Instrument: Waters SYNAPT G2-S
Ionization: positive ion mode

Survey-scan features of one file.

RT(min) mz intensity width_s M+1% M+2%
11.98 752.629 6.8e2 27 - -
11.98 408.173 6.7e2 25 - -
12.01 348.321 9.9e2 39 30 -
12.03 612.173 8.4e2 46 - -
12.05 544.163 6.8e2 23 - -
12.14 360.125 9.9e2 7 - -
12.14 312.151 8.4e2 35 - -
12.14 373.135 7.3e2 18 - -
12.16 457.154 8.8e2 21 - -
12.30 266.115 6.8e2 59 - -
12.31 360.121 1.4e3 112 20 -
12.39 401.129 7.6e2 47 - -
12.41 386.118 3.2e3 76 29 -
12.41 331.056 1.5e3 112 - -
12.45 402.092 4.0e3 164 - -
12.45 289.067 3.2e3 119 - -
12.45 334.132 2.1e3 100 19 -
12.45 209.151 7.9e2 34 - -
12.45 766.633 6.7e2 19 - -
12.46 231.063 3.7e3 204 - -
12.46 695.618 1.3e3 60 - -
12.46 834.212 7.2e2 12 - -
12.48 305.041 1.4e3 107 - -
12.48 431.158 6.8e2 27 - -
12.50 403.144 8.8e2 24 - -
12.51 404.091 8.8e2 36 25 -
12.53 447.131 9.2e2 22 - -
12.55 229.047 8.5e2 44 - -
12.55 778.647 7.8e2 8 - -
12.57 359.119 6.0e3 116 - -
12.57 288.084 2.6e3 63 - -
12.57 457.155 1.3e3 20 - -
12.60 376.095 1.4e3 52 - -
12.60 473.128 1.4e3 69 - -
12.60 290.070 6.7e2 21 - -
12.62 739.615 9.8e2 50 - -
12.62 752.626 7.9e2 12 - -
12.66 360.082 8.7e2 38 - -
12.66 695.625 6.9e2 13 - -
12.68 835.227 9.5e2 50 45 -
12.73 834.228 1.6e3 62 - -
12.89 515.533 7.6e2 8 - -
12.95 687.194 8.8e2 7 - -
12.97 764.626 8.0e3 6 - -
13.05 377.091 1.0e3 32 24 -
13.07 446.129 2.7e3 76 - -
13.09 279.091 3.0e3 4 - -
13.15 834.238 7.3e2 8 - -
13.23 417.104 7.6e2 15 - -
13.25 691.587 1.7e3 99 - -
13.25 268.100 1.3e3 44 - -
13.25 473.128 1.3e3 40 42 -
13.25 344.108 9.0e2 36 - -
13.25 261.073 8.7e2 21 - -
13.25 346.305 7.2e2 20 - -
13.27 666.576 2.0e3 98 - -
13.27 385.141 1.6e3 119 19 -
13.27 224.091 1.5e3 33 - -
13.27 304.057 1.3e3 24 - -
13.27 278.098 7.7e2 20 - -
13.29 430.155 2.6e3 108 - -
13.29 350.106 2.1e3 99 - -
13.29 403.094 1.1e3 23 - -
13.29 377.092 8.8e2 22 - -
13.29 752.626 8.7e2 8 - -
13.29 544.164 7.7e2 10 - -
13.30 681.567 1.1e3 31 - -
13.30 213.070 1.0e3 81 - -
13.30 346.067 9.9e2 38 33 -
13.32 315.081 3.1e3 147 28 -
13.32 695.618 1.1e3 37 - -
13.34 136.060 1.3e3 81 - -
13.34 401.132 6.6e2 27 - -
13.37 692.591 8.0e2 87 - -
13.39 403.144 8.4e2 16 - -
13.41 401.115 1.8e3 61 24 -
13.42 299.106 3.1e3 83 12 -
13.42 228.087 9.7e2 32 - -
13.42 419.118 7.8e2 17 - -
13.44 236.146 1.6e3 71 - -
13.44 330.093 1.3e3 104 - -
13.50 681.575 8.4e2 9 - -
13.74 723.650 1.0e3 26 - -
13.79 386.119 2.1e3 50 - -
13.82 836.218 7.1e2 6 - -
13.84 764.629 6.8e3 25 53 19
13.84 738.613 3.0e3 24 52 -
13.89 739.618 1.5e3 25 - -
13.89 778.640 1.3e3 12 48 -
13.91 752.629 1.3e3 21 - -
13.96 778.645 1.6e3 18 62 -
13.96 310.128 7.8e2 23 - -
13.98 401.119 8.4e2 5 - -
13.98 753.633 8.1e2 24 - -
14.01 758.211 4.5e4 15 69 55
14.01 792.659 1.3e3 18 54 -
14.01 778.655 8.4e2 7 - -
14.01 793.657 6.6e2 7 - -
14.02 799.236 1.0e3 14 77 74
14.02 779.139 8.3e2 19 117 -
